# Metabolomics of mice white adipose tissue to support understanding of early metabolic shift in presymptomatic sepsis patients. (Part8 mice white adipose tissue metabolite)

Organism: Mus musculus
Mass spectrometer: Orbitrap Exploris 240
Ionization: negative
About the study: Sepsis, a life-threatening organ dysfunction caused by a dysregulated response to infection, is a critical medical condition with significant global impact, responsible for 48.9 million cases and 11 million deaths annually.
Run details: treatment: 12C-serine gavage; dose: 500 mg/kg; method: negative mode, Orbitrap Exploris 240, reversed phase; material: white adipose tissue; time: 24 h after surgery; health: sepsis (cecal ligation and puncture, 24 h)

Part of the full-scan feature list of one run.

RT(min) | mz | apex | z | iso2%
0.04 | 102.949 | 3.5e5 | - | -
0.05 | 211.918 | 7.1e5 | - | -
0.06 | 221.947 | 1.4e6 | - | -
0.06 | 177.957 | 6.8e5 | 1 | -
0.07 | 167.928 | 3.9e5 | - | -
0.07 | 213.915 | 2.2e5 | - | -
0.09 | 145.931 | 2.4e6 | - | -
0.09 | 201.889 | 1.3e5 | - | -
0.10 | 132.868 | 8.0e5 | - | -
0.10 | 102.949 | 5.6e5 | - | -
0.10 | 152.979 | 2.6e5 | - | -
0.10 | 348.859 | 2.1e5 | - | -
0.12 | 180.900 | 4.0e5 | - | -
0.12 | 239.903 | 2.5e5 | - | -
0.13 | 145.931 | 2.4e6 | - | -
0.13 | 231.932 | 5.9e5 | - | -
0.13 | 304.869 | 2.3e5 | - | -
0.13 | 465.787 | 1.7e5 | - | -
0.14 | 187.942 | 4.9e5 | - | -
0.14 | 656.715 | 1.9e5 | 1 | -
0.14 | 511.793 | 1.9e5 | - | -
0.15 | 146.939 | 2.1e6 | - | -
0.15 | 190.928 | 1.4e6 | - | -
0.15 | 102.949 | 7.3e5 | 1 | -
0.15 | 494.790 | 1.3e5 | 1 | -
0.17 | 170.871 | 1.5e5 | - | -
0.18 | 98.907 | 3.7e5 | - | -
0.18 | 136.910 | 2.1e5 | - | -
0.18 | 308.864 | 1.9e5 | - | -
0.19 | 126.881 | 1.3e5 | - | -
0.20 | 134.865 | 1.6e6 | - | -
0.21 | 155.874 | 7.4e5 | - | -
0.26 | 344.866 | 1.9e5 | 1 | -
0.26 | 230.766 | 1.6e5 | - | -
0.27 | 132.868 | 1.7e6 | - | -
0.27 | 232.764 | 2.5e5 | - | -
0.27 | 234.761 | 1.8e5 | - | -
0.28 | 136.863 | 5.5e5 | - | -
0.28 | 157.872 | 5.0e5 | - | -
0.32 | 112.986 | 3.1e5 | - | -
0.33 | 159.869 | 1.4e5 | - | -
0.34 | 170.941 | 3.0e5 | - | -
0.39 | 198.936 | 9.8e5 | - | -
0.42 | 154.947 | 1.4e5 | - | -
0.48 | 125.873 | 1.3e6 | - | -
0.52 | 135.902 | 1.8e6 | - | -
0.65 | 102.949 | 3.4e5 | - | -
0.68 | 116.928 | 1.9e5 | - | -
0.69 | 135.902 | 2.1e6 | - | -
0.69 | 215.868 | 1.9e6 | - | -
0.69 | 125.873 | 1.7e6 | 1 | 58
0.69 | 217.866 | 1.2e6 | - | -
0.69 | 227.894 | 7.7e5 | - | -
0.69 | 207.837 | 5.3e5 | - | -
0.69 | 205.840 | 5.1e5 | - | -
0.69 | 187.874 | 2.5e5 | - | -
0.69 | 199.899 | 2.5e5 | - | -
0.69 | 129.936 | 2.4e5 | - | -
0.69 | 163.847 | 2.1e5 | - | -
0.69 | 219.863 | 2.0e5 | - | -
0.69 | 153.913 | 1.9e5 | - | -
0.69 | 209.834 | 1.8e5 | - | -
0.69 | 189.871 | 1.7e5 | - | -
0.69 | 123.902 | 1.7e5 | - | -
0.69 | 129.867 | 1.4e5 | - | -
0.88 | 102.949 | 3.2e5 | 1 | -
0.95 | 161.850 | 1.8e5 | - | -
0.97 | 68.996 | 2.8e5 | - | -
0.97 | 219.845 | 1.8e5 | - | -
0.98 | 127.870 | 8.4e5 | 1 | -
0.98 | 116.929 | 2.2e5 | - | -
1.01 | 225.897 | 2.4e6 | 1 | 1
1.02 | 174.956 | 6.8e6 | 1 | 1
1.02 | 235.926 | 2.7e6 | - | -
1.02 | 146.961 | 1.4e6 | 1 | -
1.02 | 207.931 | 1.1e6 | 1 | -
1.02 | 304.915 | 7.2e5 | 1 | 5
1.02 | 197.902 | 6.8e5 | 1 | -
1.02 | 137.899 | 6.2e5 | - | -
1.02 | 158.978 | 5.4e5 | 1 | 14
1.02 | 288.937 | 3.6e5 | 1 | 15
1.02 | 320.886 | 3.5e5 | 1 | 19
1.02 | 163.941 | 2.8e5 | - | -
1.02 | 434.871 | 2.8e5 | - | -
1.02 | 130.984 | 2.0e5 | - | -
1.02 | 179.936 | 1.8e5 | - | -
1.02 | 101.941 | 1.8e5 | - | -
1.02 | 233.931 | 1.6e5 | - | -
1.02 | 223.902 | 1.5e5 | - | -
1.02 | 178.949 | 1.5e5 | - | -
1.02 | 564.829 | 1.3e5 | - | -
1.03 | 450.844 | 1.6e5 | - | -
1.04 | 229.874 | 2.6e5 | - | -
1.04 | 170.833 | 1.9e5 | - | -
1.05 | 102.949 | 2.8e5 | - | -
1.08 | 178.880 | 7.1e5 | - | -
1.08 | 121.913 | 4.8e5 | - | -
1.08 | 180.879 | 3.2e5 | - | -
1.08 | 258.916 | 1.4e5 | - | -
1.09 | 112.986 | 1.1e7 | 1 | 1
1.09 | 180.973 | 9.7e5 | 1 | -
1.09 | 128.960 | 3.3e5 | - | -
1.09 | 259.022 | 2.1e5 | - | -
1.10 | 96.970 | 1.7e6 | - | -
1.10 | 273.038 | 1.4e5 | - | -
1.11 | 92.928 | 9.0e5 | - | -
1.11 | 94.925 | 6.5e5 | - | -
1.11 | 102.957 | 5.7e5 | - | -
1.11 | 116.928 | 2.0e5 | - | -
1.11 | 104.954 | 1.9e5 | - | -
1.11 | 140.012 | 1.6e5 | - | -
1.13 | 197.808 | 1.1e8 | 1 | 47
1.13 | 195.811 | 9.5e7 | 1 | 1
1.13 | 201.802 | 1.1e7 | 1 | -
1.13 | 160.842 | 8.9e6 | 1 | 108
1.13 | 193.816 | 5.6e6 | - | -
1.13 | 164.836 | 3.3e6 | - | -
1.13 | 202.079 | 2.4e6 | 1 | -
1.13 | 158.847 | 4.6e5 | - | -
1.13 | 199.793 | 4.0e5 | - | -
1.13 | 166.833 | 3.8e5 | - | -
1.13 | 215.033 | 3.3e5 | - | -
1.13 | 203.087 | 1.9e5 | - | -
1.13 | 229.012 | 1.8e5 | - | -
1.13 | 201.071 | 1.6e5 | - | -
1.14 | 225.062 | 2.8e5 | - | -
1.14 | 219.081 | 1.4e5 | - | -
1.15 | 124.007 | 4.0e6 | - | -
1.15 | 413.650 | 6.8e5 | - | -
1.15 | 411.653 | 6.0e5 | - | -
1.15 | 241.758 | 3.4e5 | - | -
1.15 | 243.755 | 2.3e5 | - | -
1.15 | 110.985 | 2.2e5 | - | -
1.15 | 239.761 | 2.0e5 | - | -
1.17 | 220.814 | 7.2e5 | - | -
1.18 | 218.817 | 6.8e5 | - | -
1.18 | 179.842 | 3.3e5 | - | -
1.18 | 177.845 | 3.2e5 | - | -
1.18 | 222.811 | 2.5e5 | - | -
1.18 | 211.831 | 2.4e5 | - | -
1.19 | 205.840 | 7.0e6 | 1 | 101
1.19 | 163.847 | 2.8e6 | 1 | 33
1.19 | 161.850 | 2.7e6 | - | -
1.19 | 209.834 | 2.3e6 | - | -
1.19 | 145.062 | 4.1e5 | - | -
1.19 | 203.844 | 3.9e5 | - | -
1.19 | 129.867 | 3.3e5 | - | -
1.19 | 159.855 | 1.9e5 | - | -
1.19 | 181.839 | 1.4e5 | - | -
1.19 | 275.824 | 1.4e5 | - | -
1.19 | 208.837 | 1.3e5 | - | -
1.20 | 125.873 | 3.2e6 | 1 | 63
1.20 | 215.868 | 2.6e6 | 1 | 70
1.20 | 224.827 | 2.8e5 | - | -
1.20 | 222.830 | 2.4e5 | - | -
1.20 | 189.870 | 2.3e5 | - | -
1.20 | 123.878 | 2.2e5 | - | -
1.20 | 143.865 | 1.5e5 | - | -
1.20 | 213.873 | 1.4e5 | - | -
1.22 | 187.861 | 7.0e5 | - | -
1.22 | 132.868 | 6.8e5 | - | -
1.22 | 257.819 | 5.7e5 | - | -
1.22 | 255.822 | 5.5e5 | - | -
1.22 | 134.865 | 5.3e5 | - | -
1.22 | 189.858 | 4.9e5 | - | -
1.22 | 219.845 | 3.9e5 | - | -
1.22 | 221.842 | 2.8e5 | - | -
1.22 | 141.868 | 2.1e5 | - | -
1.22 | 259.816 | 1.8e5 | - | -
1.22 | 157.872 | 1.6e5 | - | -
1.22 | 173.104 | 1.4e5 | - | -
1.23 | 303.921 | 1.4e6 | - | -
1.23 | 305.918 | 7.7e5 | 1 | 17
1.23 | 339.897 | 5.3e5 | 1 | 99
1.23 | 146.046 | 3.2e5 | - | -
1.23 | 229.882 | 2.8e5 | - | -
1.23 | 136.863 | 1.9e5 | - | -
1.23 | 302.101 | 1.9e5 | - | -
1.23 | 179.056 | 1.7e5 | - | -
1.23 | 343.891 | 1.5e5 | - | -
1.24 | 252.778 | 8.3e5 | - | -
1.24 | 254.775 | 5.5e5 | - | -
1.24 | 185.875 | 4.8e5 | 1 | 80
1.24 | 223.849 | 2.6e5 | 1 | 31
1.24 | 221.852 | 2.2e5 | - | -
1.24 | 231.879 | 2.2e5 | - | -
1.24 | 267.944 | 1.6e5 | - | -
1.24 | 184.879 | 1.3e5 | - | -
1.25 | 316.739 | 3.7e6 | - | -
1.25 | 126.905 | 2.3e6 | - | -
1.25 | 318.737 | 1.6e6 | - | -
1.25 | 287.747 | 1.2e6 | - | -
1.25 | 289.744 | 1.1e6 | - | -
1.25 | 297.775 | 6.6e5 | - | -
1.25 | 135.902 | 5.1e5 | - | -
1.25 | 379.682 | 4.5e5 | - | -
1.25 | 68.996 | 4.0e5 | - | -
1.25 | 291.741 | 3.7e5 | - | -
1.25 | 381.679 | 2.8e5 | - | -
1.25 | 395.857 | 1.5e5 | - | -
